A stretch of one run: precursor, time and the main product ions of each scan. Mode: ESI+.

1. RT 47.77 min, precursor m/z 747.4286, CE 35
strong (>30%): 519.2944
medium (5-30%): 469.2479
weak (<5%): 520.4819 585.4136

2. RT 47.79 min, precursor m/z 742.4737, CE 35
strong (>30%): 545.3334 689.3044
medium (5-30%): 527.4755 707.0768
weak (<5%): 285.2562 335.3731 435.3567 562.3461 563.3087 653.3363 670.7804 671.4641 693.6835 706.2917

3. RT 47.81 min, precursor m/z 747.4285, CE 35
strong (>30%): 469.2596 519.3221
weak (<5%): 453.2543 520.4703 585.3874

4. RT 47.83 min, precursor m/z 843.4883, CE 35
strong (>30%): 533.3175 551.2698
medium (5-30%): 453.2704 535.3906 549.2833 745.4339
weak (<5%): 315.2307 439.2617 465.3121 469.2885 534.4996 552.2225 681.5604 731.3820

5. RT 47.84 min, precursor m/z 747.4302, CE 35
strong (>30%): 469.2392 519.3345
weak (<5%): 251.2220 453.2945 520.3734 535.4464 585.3959

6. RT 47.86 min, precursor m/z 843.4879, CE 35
strong (>30%): 533.3009 535.2920 551.2994
medium (5-30%): 453.2507 549.3140 745.4249
weak (<5%): 439.2938 465.3639 552.3502 677.3924 681.3969 705.4790 731.3949 773.3840

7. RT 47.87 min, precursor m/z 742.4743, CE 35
strong (>30%): 527.3669 545.3341
medium (5-30%): 671.3812 689.4234 707.1505
weak (<5%): 285.2325 335.3430 429.2606 453.2504 473.4491 563.2906 653.4822 693.3055 706.2435

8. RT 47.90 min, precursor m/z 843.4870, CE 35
strong (>30%): 533.2952 535.3069 549.3307 551.3000
medium (5-30%): 453.3704 465.2700 745.4184 773.4371
weak (<5%): 439.2439 663.4569 677.4020 681.4055 705.3837 731.3583

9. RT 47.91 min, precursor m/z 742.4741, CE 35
strong (>30%): 545.4107
medium (5-30%): 527.3984 563.1995 689.2572 706.6990 707.3824
weak (<5%): 285.0880 335.2928 435.3329 473.3839 509.4422 607.3520 655.6694 671.3420

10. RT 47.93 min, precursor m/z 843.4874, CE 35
strong (>30%): 535.2993 549.2977 551.3176
medium (5-30%): 465.3416 533.3458 745.3912 773.4288
weak (<5%): 439.2601 453.3301 550.6746 663.4103 677.3523 681.4308 705.4514

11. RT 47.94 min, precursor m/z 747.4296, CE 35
strong (>30%): 469.2427 519.2908
weak (<5%): 251.2681 470.3647 520.2303 585.2836

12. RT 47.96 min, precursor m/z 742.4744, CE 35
strong (>30%): 545.4135
medium (5-30%): 527.3996 689.4404 707.1163
weak (<5%): 285.0849 435.3566 473.4611 509.4120 563.3976 628.6823 655.4224 671.3903 693.3774 706.2717

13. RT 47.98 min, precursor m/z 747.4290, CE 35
strong (>30%): 469.2260 519.2875
weak (<5%): 251.1544 307.2366 470.3532 585.4827

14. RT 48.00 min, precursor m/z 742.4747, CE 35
strong (>30%): 527.4693 545.2830
medium (5-30%): 335.2922 509.4469 689.4078 706.9868
weak (<5%): 285.2412 563.1756 607.3434 629.5203 653.5267 655.6387 671.6342 693.2017

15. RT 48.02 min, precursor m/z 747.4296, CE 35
strong (>30%): 469.2275 519.3168
weak (<5%): 251.1985 470.2998 520.4758 585.5516

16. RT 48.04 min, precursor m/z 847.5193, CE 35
strong (>30%): 519.3248 569.3379
medium (5-30%): 351.2257 777.4411
weak (<5%): 413.3256 471.2349 499.4147 520.4141 537.3827 551.2415 570.3976 685.4044 691.4570 749.5495

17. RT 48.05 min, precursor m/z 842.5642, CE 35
strong (>30%): 533.2715 535.3253 549.2873
medium (5-30%): 519.3308 534.3767 550.2672 551.3610 773.5759
weak (<5%): 465.1641 681.5049 705.3667 745.6229 823.4833 824.5593

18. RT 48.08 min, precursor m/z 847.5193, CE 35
strong (>30%): 519.3118 569.3100
medium (5-30%): 351.3432 777.5546
weak (<5%): 413.2007 471.2829 499.3390 520.3533 537.4060 551.2774 570.3732 685.4909 691.4030 749.3858

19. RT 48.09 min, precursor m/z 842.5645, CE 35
strong (>30%): 533.3173 534.3307 535.3344 549.3034
medium (5-30%): 519.3851 550.3179 551.3185
weak (<5%): 465.3583 563.3934 679.4182 680.4600 745.4262 773.4922 824.4926

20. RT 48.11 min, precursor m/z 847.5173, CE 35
strong (>30%): 519.2869 569.3283
medium (5-30%): 351.2446
weak (<5%): 471.2501 499.3185 520.3719 551.2845 553.3759 570.3058 667.4208 685.4582 691.4482 749.5148 777.3835

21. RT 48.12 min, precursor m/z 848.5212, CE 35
strong (>30%): 519.3074 520.3354 569.3155
medium (5-30%): 351.2716 570.4120
weak (<5%): 352.3829 499.2751 537.1877 685.4700 686.5836 691.4404 749.4556 777.4597 778.4065

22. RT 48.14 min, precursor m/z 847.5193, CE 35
strong (>30%): 519.3196 569.3187
medium (5-30%): 351.2473 777.4272
weak (<5%): 413.2214 471.3983 499.2626 520.4194 537.4149 551.3312 570.3764 685.4313 691.4589 749.5416

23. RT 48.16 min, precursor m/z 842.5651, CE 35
strong (>30%): 533.2844 534.2759 549.3265
medium (5-30%): 535.3278 550.3148 551.2912
weak (<5%): 315.2087 331.2932 371.3289 519.2390 563.3865 679.4266 680.4349 773.4247

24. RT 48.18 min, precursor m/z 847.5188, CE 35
strong (>30%): 519.3184 569.3235
medium (5-30%): 351.2130
weak (<5%): 471.3207 499.3425 520.4340 537.2741 551.3906 570.4058 667.5149 685.4639 691.5400 749.4925 777.5422

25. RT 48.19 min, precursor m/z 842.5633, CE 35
strong (>30%): 533.3307 535.3387 549.3220
medium (5-30%): 534.3371 550.2979
weak (<5%): 315.2480 331.2549 465.3111 519.3845 551.3252 679.4375 680.4880 745.4978 773.4620

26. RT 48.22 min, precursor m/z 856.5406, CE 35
strong (>30%): 527.4769 549.2938 607.5289 625.5283 657.3198
medium (5-30%): 435.4886 513.4675 515.4126 533.2482 543.4293 545.4710 609.5435 658.3950 839.5095

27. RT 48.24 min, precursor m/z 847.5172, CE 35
strong (>30%): 519.3236 569.3384
medium (5-30%): 351.3226
weak (<5%): 413.2294 471.4064 499.2626 520.3768 537.3776 551.3514 570.3594 685.5504 691.3949 749.5309 777.5641

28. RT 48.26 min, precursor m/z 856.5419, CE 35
strong (>30%): 527.3890 549.3549 607.4830 625.5339
medium (5-30%): 435.2689 513.3550 525.4727 543.4412 601.2397 609.4788 657.3608 689.5120 838.2776 839.4799

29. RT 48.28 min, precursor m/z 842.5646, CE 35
strong (>30%): 533.3024 535.3410 549.3145
medium (5-30%): 465.2695 534.3740 550.3138 773.4547
weak (<5%): 331.1492 521.3306 551.3287 663.4339 681.4915 705.4108 745.5661

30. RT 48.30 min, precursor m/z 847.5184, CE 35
strong (>30%): 519.3419 569.3344
medium (5-30%): 351.2047
weak (<5%): 413.2838 471.2104 499.3626 520.4451 537.3294 551.2925 570.3299 685.3513 691.4484 749.5915 777.4771

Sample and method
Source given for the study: Eucommia ulmoides
Acquired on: LTQ-FT (Thermo Fisher Scientific)
Run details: organism: Eucommia ulmoides; tissue: leaf; isolate: KDRI2022_SE33_EU0001
Project: Eucommia ulmoides leaf metabolite analysis
Repository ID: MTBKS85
